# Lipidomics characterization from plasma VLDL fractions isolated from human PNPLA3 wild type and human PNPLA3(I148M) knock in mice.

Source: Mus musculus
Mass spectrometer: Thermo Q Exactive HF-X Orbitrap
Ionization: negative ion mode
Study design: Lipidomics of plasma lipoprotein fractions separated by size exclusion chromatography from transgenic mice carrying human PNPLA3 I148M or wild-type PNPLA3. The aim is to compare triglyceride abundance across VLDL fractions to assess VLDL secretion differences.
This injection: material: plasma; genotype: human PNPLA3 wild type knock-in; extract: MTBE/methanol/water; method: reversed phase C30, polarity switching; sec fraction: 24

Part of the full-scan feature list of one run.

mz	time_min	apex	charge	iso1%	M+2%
510.4976	19.92	6.2e4	-	-	-
365.1349	19.93	7.0e4	-	-	-
852.9637	19.95	1.1e5	-	-	-
344.0909	19.95	9.7e4	-	-	-
374.9070	19.95	9.5e4	-	-	-
763.6043	19.95	8.9e4	-	-	-
331.1127	19.95	7.7e4	-	-	-
731.6223	19.95	7.0e4	-	-	-
346.8721	19.96	2.3e5	-	-	-
623.5993	19.96	8.7e4	-	-	-
301.5238	19.96	6.9e4	-	-	-
537.5258	19.98	2.2e5	-	-	-
567.5365	19.98	1.6e5	-	-	-
400.1088	19.98	8.3e4	-	-	-
594.9638	19.99	7.5e4	-	-	-
743.5937	19.99	7.1e4	-	-	-
212.9877	19.99	6.7e4	-	-	-
249.0020	20.01	2.6e5	-	-	-
569.5142	20.01	1.1e5	-	-	-
793.6298	20.02	8.9e4	-	-	-
737.5811	20.02	8.7e4	-	-	-
597.5469	20.02	7.6e4	-	-	-
411.3849	20.02	7.0e4	-	-	-
232.9318	20.04	1.4e5	-	-	-
213.0991	20.04	8.0e4	-	-	-
235.9192	20.04	7.8e4	-	-	-
607.6046	20.04	7.0e4	-	-	-
538.9263	20.05	7.2e4	-	-	-
758.9421	20.05	6.6e4	-	-	-
556.8720	20.06	7.9e4	-	-	-
426.9852	20.06	6.4e4	-	-	-
467.9481	20.08	7.8e4	-	-	-
346.9974	20.08	6.4e4	-	-	-
421.9424	20.08	5.9e4	-	-	-
762.6019	20.09	1.2e5	-	-	-
731.6229	20.09	1.1e5	-	-	-
249.2140	20.11	8.4e4	-	-	-
243.1173	20.11	7.3e4	-	-	-
586.8378	20.12	7.6e4	-	-	-
442.8944	20.12	6.7e4	-	-	-
